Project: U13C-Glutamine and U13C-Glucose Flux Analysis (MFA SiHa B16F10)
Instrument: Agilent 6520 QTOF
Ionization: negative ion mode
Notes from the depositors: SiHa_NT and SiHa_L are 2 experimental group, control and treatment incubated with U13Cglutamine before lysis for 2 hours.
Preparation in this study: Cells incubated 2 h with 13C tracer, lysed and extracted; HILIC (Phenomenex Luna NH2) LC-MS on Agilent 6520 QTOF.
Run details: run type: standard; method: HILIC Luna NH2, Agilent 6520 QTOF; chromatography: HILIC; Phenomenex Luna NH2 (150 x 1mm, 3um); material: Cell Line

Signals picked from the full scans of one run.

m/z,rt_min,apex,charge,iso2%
331.115,20.08,2.2e3,-,-
289.068,20.08,2.0e3,-,-
196.911,20.08,1.8e3,-,-
439.885,20.08,1.2e3,-,-
255.240,20.08,1.1e3,-,-
276.886,20.08,1.0e3,-,-
272.107,20.08,1.0e3,-,-
448.267,20.08,1.0e3,-,-
473.291,20.08,1.0e3,-,-
320.168,20.08,1.0e3,-,-
492.803,20.08,9.6e2,-,-
331.006,20.10,2.1e3,-,-
398.954,20.10,1.1e3,-,-
296.086,20.10,1.0e3,-,-
295.897,20.10,1.0e3,-,-
175.170,20.10,1.0e3,-,-
220.072,20.10,9.6e2,-,-
432.268,20.12,2.1e3,1,-
252.930,20.12,1.7e3,-,-
431.843,20.12,1.6e3,-,-
233.054,20.12,1.5e3,-,-
291.104,20.13,1.6e3,-,-
116.969,20.13,1.3e3,-,-
260.926,20.13,1.1e3,-,-
350.918,20.13,1.0e3,-,-
293.118,20.13,9.2e2,-,-
147.033,20.13,9.2e2,-,-
340.984,20.15,1.6e3,-,-
272.892,20.15,1.4e3,-,-
477.846,20.15,1.2e3,-,-
372.971,20.15,1.2e3,-,-
247.056,20.17,1.6e3,-,-
286.923,20.17,1.3e3,-,-
656.795,20.17,1.1e3,-,-
236.879,20.17,1.1e3,-,-
186.982,20.18,2.3e3,-,-
257.933,20.18,1.8e3,-,-
369.011,20.18,1.3e3,-,-
202.062,20.18,1.2e3,-,-
982.998,20.18,1.1e3,-,-
517.859,20.18,1.1e3,-,-
358.010,20.18,1.0e3,-,-
357.001,20.20,2.1e3,-,-
196.915,20.20,1.8e3,-,-
165.058,20.20,1.7e3,-,-
235.928,20.20,1.2e3,-,-
334.150,20.22,1.8e3,-,-
162.900,20.22,1.4e3,-,-
522.983,20.22,9.5e2,-,-
296.892,20.22,9.5e2,-,-
465.289,20.23,1.8e3,-,-
450.939,20.23,9.6e2,-,-
443.025,20.25,1.6e3,-,-
247.053,20.25,1.6e3,-,-
277.128,20.25,1.5e3,-,-
398.955,20.25,1.2e3,-,-
289.067,20.27,1.7e3,-,-
377.193,20.27,1.3e3,-,-
202.061,20.27,1.2e3,-,-
656.799,20.28,1.3e3,-,-
257.933,20.30,1.7e3,-,-
276.884,20.32,1.2e3,-,-
519.999,20.33,1.3e3,-,-
295.893,20.33,1.1e3,-,-
516.948,20.33,9.2e2,-,-
234.877,20.35,1.8e3,-,-
133.012,20.35,1.3e3,-,-
314.894,20.35,1.3e3,-,-
208.939,20.35,1.3e3,-,-
331.004,20.37,2.5e3,-,-
133.017,20.37,1.3e3,-,-
475.299,20.37,1.0e3,-,-
439.883,20.37,1.0e3,-,-
369.005,20.37,1.0e3,-,-
332.015,20.37,9.8e2,-,-
316.856,20.37,9.8e2,-,-
233.046,20.38,1.9e3,-,-
236.877,20.38,1.3e3,-,-
522.991,20.38,1.1e3,-,-
511.526,20.38,1.0e3,-,-
358.005,20.38,1.0e3,-,-
468.856,20.38,9.8e2,-,-
340.985,20.40,1.7e3,-,-
273.019,20.40,1.6e3,-,-
413.832,20.42,2.2e3,-,-
438.970,20.42,1.9e3,-,-
275.887,20.42,1.3e3,-,-
318.155,20.45,2.0e3,-,-
433.549,20.45,1.3e3,-,-
375.825,20.47,9.2e2,-,-
211.083,20.48,2.0e3,-,-
272.889,20.48,1.4e3,-,-
259.928,20.48,1.4e3,-,-
437.297,20.48,1.0e3,-,-
356.999,20.50,2.0e3,-,-
350.919,20.50,1.0e3,-,-
291.108,20.53,1.7e3,-,-
378.823,20.53,1.4e3,-,-
277.129,20.53,1.3e3,-,-
320.162,20.53,1.1e3,-,-
982.998,20.53,1.0e3,-,-
554.818,20.53,9.8e2,-,-
656.788,20.55,1.2e3,-,-
494.933,20.55,9.6e2,-,-
273.017,20.57,1.7e3,-,-
196.911,20.57,1.7e3,-,-
500.846,20.57,1.4e3,1,-
377.189,20.57,1.2e3,-,-
353.131,20.57,1.0e3,-,-
387.556,20.58,1.8e3,-,-
289.069,20.58,1.7e3,-,-
259.930,20.58,1.3e3,-,-
372.960,20.58,1.1e3,-,-
225.047,20.58,1.1e3,-,-
339.900,20.58,1.1e3,-,-
473.291,20.58,1.0e3,-,-
492.807,20.62,1.4e3,-,-
210.980,20.63,1.3e3,-,-
450.942,20.63,1.1e3,-,-
256.967,20.65,1.8e3,-,-
390.865,20.65,1.3e3,-,-
209.072,20.65,1.2e3,-,-
475.305,20.65,1.1e3,-,-
252.933,20.67,1.7e3,-,-
208.942,20.67,1.3e3,-,-
477.842,20.67,1.2e3,-,-
291.034,20.67,1.1e3,-,-
489.287,20.67,1.0e3,-,-
458.832,20.68,2.0e3,-,-
444.964,20.68,1.1e3,-,-
295.893,20.68,1.1e3,-,-
93.040,20.70,9.9e2,-,-
437.977,20.72,2.3e3,-,-
239.878,20.72,1.5e3,-,-
416.275,20.72,1.4e3,-,-
880.024,20.72,1.2e3,-,-
340.989,20.73,2.0e3,-,-
238.875,20.73,1.6e3,-,-
399.870,20.73,1.4e3,-,-
245.002,20.73,1.3e3,-,-
194.942,20.75,2.4e3,-,-
361.192,20.77,1.4e3,-,-
382.552,20.77,9.7e2,-,-
705.994,20.78,1.5e3,-,-
313.903,20.80,1.1e3,-,-
353.127,20.80,9.9e2,-,-
517.856,20.82,1.6e3,-,-
146.033,20.82,1.5e3,-,-
638.786,20.82,1.3e3,-,-
170.012,20.82,1.2e3,-,-
202.059,20.82,1.2e3,-,-
337.068,20.82,1.0e3,-,-
286.056,20.82,9.9e2,-,-
630.792,20.82,9.7e2,-,-
545.961,20.83,1.6e3,-,-
448.003,20.83,1.2e3,-,-
369.007,20.83,1.1e3,-,-
413.831,20.85,2.1e3,-,-
257.932,20.85,1.7e3,-,-
439.888,20.85,1.4e3,-,-
275.891,20.85,1.0e3,-,-
254.922,20.85,9.7e2,-,-
614.788,20.85,9.5e2,-,-
485.994,20.87,2.4e3,-,-
357.006,20.87,2.3e3,-,-
432.838,20.87,2.1e3,-,-
361.196,20.87,1.5e3,-,-
382.557,20.87,1.1e3,-,-
276.885,20.87,1.1e3,-,-
596.800,20.87,9.9e2,-,-
134.053,20.88,2.0e3,-,-
256.966,20.88,1.6e3,-,-
259.928,20.88,1.4e3,-,-
350.922,20.88,9.8e2,-,-
245.002,20.88,9.3e2,-,-
371.545,20.90,2.1e3,-,-
233.053,20.90,1.8e3,-,-
377.195,20.90,1.4e3,-,-
360.944,20.90,9.6e2,-,-
314.993,20.90,9.4e2,-,-
174.067,20.92,2.3e3,-,-
357.010,20.92,2.3e3,-,-
290.975,20.92,1.4e3,-,-
296.087,20.92,1.3e3,-,-
491.296,20.92,9.4e2,-,-
448.993,20.93,1.3e3,-,-
375.820,20.95,9.3e2,-,-
441.879,20.95,9.2e2,-,-
295.896,20.97,1.2e3,-,-
178.992,20.97,9.3e2,-,-
390.869,20.98,1.4e3,-,-
444.960,20.98,1.1e3,-,-
596.789,20.98,1.1e3,-,-
473.293,20.98,1.0e3,-,-
515.953,20.98,1.0e3,-,-
214.921,21.00,2.4e3,-,-
286.058,21.00,1.1e3,-,-
261.132,21.00,1.1e3,-,-
272.890,21.00,1.1e3,-,-
434.977,21.02,1.8e3,-,-
500.849,21.02,1.5e3,-,-
595.789,21.02,1.4e3,-,-
296.897,21.02,1.0e3,-,-
439.888,21.03,1.1e3,-,-
293.050,21.03,1.0e3,-,-
252.930,21.05,2.1e3,-,-
432.841,21.05,1.8e3,-,-
237.879,21.05,1.5e3,-,-
439.882,21.05,1.3e3,-,-
373.873,21.05,1.1e3,-,-
236.879,21.05,1.0e3,-,-
415.881,21.07,2.1e3,-,-
170.011,21.07,1.7e3,-,-
254.917,21.07,1.2e3,-,-
378.820,21.07,1.1e3,-,-
517.853,21.08,1.4e3,-,-
372.964,21.10,1.4e3,-,-
316.935,21.10,1.1e3,-,-
313.902,21.10,1.0e3,-,-
293.120,21.10,9.8e2,-,-
478.841,21.10,9.1e2,-,-
313.995,21.12,1.2e3,-,-
475.302,21.12,9.3e2,-,-
489.294,21.12,9.3e2,-,-
339.904,21.13,1.3e3,-,-
353.144,21.13,1.3e3,-,-
116.972,21.13,1.1e3,-,-
175.169,21.13,1.1e3,-,-
175.963,21.13,1.0e3,-,-
314.988,21.13,9.1e2,-,-
318.152,21.15,1.5e3,-,-
291.108,21.15,1.5e3,-,-
254.914,21.15,1.1e3,-,-
220.073,21.15,1.1e3,-,-
238.877,21.17,1.6e3,-,-
499.849,21.17,1.0e3,-,-
168.973,21.17,9.8e2,-,-
628.751,21.17,9.5e2,-,-
391.969,21.17,9.2e2,-,-
415.877,21.18,2.1e3,-,-
340.986,21.18,1.5e3,-,-
520.853,21.18,1.1e3,-,-
257.934,21.20,1.9e3,-,-
437.976,21.20,1.9e3,-,-
146.035,21.20,1.7e3,-,-
282.071,21.20,1.1e3,-,-
448.264,21.22,1.1e3,-,-
255.236,21.22,9.8e2,-,-
254.919,21.23,1.1e3,-,-
400.871,21.23,1.0e3,-,-
209.073,21.25,1.3e3,-,-
439.888,21.25,1.1e3,-,-
259.926,21.25,1.0e3,-,-
314.891,21.27,1.5e3,-,-
276.887,21.27,1.2e3,-,-
450.941,21.27,1.2e3,-,-
506.991,21.27,1.1e3,-,-
360.940,21.27,1.0e3,-,-
413.879,21.30,2.3e3,-,-
519.851,21.30,1.3e3,-,-
241.058,21.30,1.2e3,-,-
515.955,21.30,1.0e3,-,-
142.025,21.30,1.0e3,-,-
517.859,21.32,1.6e3,-,-
535.088,21.33,2.0e3,-,-
377.192,21.33,1.2e3,-,-
272.893,21.33,1.0e3,-,-
551.808,21.33,9.9e2,-,-
320.168,21.35,1.1e3,-,-
630.782,21.35,9.8e2,-,-
475.294,21.35,9.4e2,-,-
270.947,21.37,2.4e3,-,-
380.912,21.37,1.1e3,-,-
286.055,21.37,1.1e3,-,-
260.924,21.37,1.0e3,-,-
358.006,21.37,9.4e2,-,-
282.075,21.37,9.3e2,-,-
982.999,21.38,1.2e3,-,-
176.940,21.38,1.1e3,-,-
293.116,21.38,9.4e2,-,-
357.003,21.42,2.5e3,-,-
211.085,21.42,1.5e3,-,-
295.894,21.42,1.5e3,-,-
289.066,21.43,1.6e3,-,-
554.823,21.43,1.1e3,-,-
337.068,21.43,1.1e3,-,-
186.980,21.45,2.4e3,-,-
340.987,21.45,1.7e3,-,-
441.873,21.45,9.5e2,-,-
390.869,21.47,1.5e3,-,-
313.997,21.47,1.4e3,-,-
432.837,21.48,2.2e3,-,-
438.966,21.48,1.6e3,-,-
225.050,21.48,1.1e3,-,-
295.897,21.50,1.3e3,-,-
175.171,21.50,1.1e3,-,-
489.287,21.50,1.1e3,-,-
330.913,21.52,2.1e3,-,-
257.933,21.52,2.0e3,-,-
276.884,21.52,1.4e3,-,-
596.800,21.52,1.2e3,-,-
360.939,21.52,1.2e3,-,-
516.802,21.52,1.2e3,-,-
239.880,21.52,9.7e2,-,-
192.075,21.53,2.0e3,-,-
318.155,21.53,1.8e3,-,-
595.786,21.53,1.5e3,-,-
116.970,21.53,1.3e3,-,-
286.922,21.53,1.2e3,-,-
202.058,21.55,1.1e3,-,-
210.978,21.55,9.7e2,-,-
593.783,21.55,9.7e2,-,-
273.017,21.57,1.5e3,-,-
259.927,21.57,1.5e3,-,-
316.932,21.57,1.2e3,-,-
261.136,21.57,1.1e3,-,-
272.891,21.57,1.0e3,-,-
551.810,21.58,1.0e3,-,-
254.028,21.58,9.4e2,-,-
431.842,21.60,2.1e3,-,-
178.991,21.60,1.1e3,-,-
478.844,21.60,1.1e3,-,-
475.305,21.60,1.0e3,-,-
293.052,21.60,1.0e3,-,-
613.790,21.60,1.0e3,-,-
519.850,21.63,1.3e3,-,-
374.850,21.63,9.6e2,-,-
444.962,21.63,9.4e2,-,-
238.876,21.65,1.8e3,-,-
210.983,21.65,1.1e3,-,-
260.929,21.65,9.7e2,-,-
340.988,21.67,1.3e3,-,-
176.946,21.67,9.6e2,-,-
433.526,21.68,2.3e3,-,-
443.517,21.68,2.2e3,2,-
281.356,21.68,1.9e3,-,-
277.125,21.68,1.3e3,-,-
434.513,21.68,1.2e3,-,-
414.540,21.68,1.0e3,-,-
313.904,21.70,1.2e3,-,-
630.800,21.70,1.2e3,-,-
434.016,21.70,1.2e3,-,-
261.133,21.70,1.2e3,-,-
255.239,21.70,1.1e3,-,-
400.864,21.70,1.0e3,-,-
271.102,21.72,2.4e3,-,-
492.811,21.72,1.6e3,1,-
202.062,21.72,1.2e3,-,-
175.962,21.72,1.2e3,-,-
463.510,21.72,9.7e2,-,-
434.986,21.73,1.8e3,-,-
519.855,21.73,1.5e3,-,-
332.990,21.73,1.1e3,-,-
596.803,21.73,1.1e3,-,-
330.908,21.75,2.2e3,-,-
196.910,21.75,2.0e3,-,-
314.884,21.75,1.3e3,-,-
369.006,21.75,1.1e3,-,-
175.168,21.75,1.0e3,-,-
191.022,21.77,2.3e3,-,-
491.808,21.77,1.5e3,-,-
307.349,21.77,1.5e3,-,-
296.893,21.78,1.1e3,-,-
537.814,21.78,1.1e3,-,-
478.849,21.78,1.1e3,-,-
202.060,21.78,1.0e3,-,-
146.035,21.80,1.4e3,-,-
444.011,21.80,1.0e3,2,-
316.859,21.82,9.8e2,-,-
291.111,21.85,1.6e3,-,-
596.791,21.85,1.2e3,-,-
314.889,21.87,1.3e3,-,-
613.787,21.87,1.2e3,-,-
313.900,21.87,1.1e3,-,-
233.054,21.88,1.6e3,-,-
316.933,21.90,1.1e3,-,-
734.773,21.90,1.1e3,-,-
175.171,21.90,9.9e2,-,-
238.880,21.92,1.2e3,-,-
806.989,21.92,1.2e3,-,-
380.907,21.92,1.0e3,-,-
500.845,21.93,2.1e3,-,-
211.081,21.93,1.6e3,-,-
337.068,21.93,1.1e3,-,-
516.816,21.93,9.9e2,-,-
350.916,21.93,9.8e2,-,-
408.889,21.95,1.9e3,1,-
192.078,21.95,1.7e3,-,-
286.919,21.95,1.2e3,-,-
416.272,21.95,1.1e3,-,-
614.789,21.95,1.0e3,-,-
956.972,21.97,1.2e3,-,-
628.746,21.97,1.0e3,-,-
254.917,21.97,1.0e3,-,-
968.006,21.97,1.0e3,-,-
160.898,21.98,1.1e3,-,-
673.756,21.98,9.2e2,-,-
314.893,22.00,1.2e3,-,-
494.937,22.00,1.0e3,-,-
489.290,22.00,9.1e2,-,-
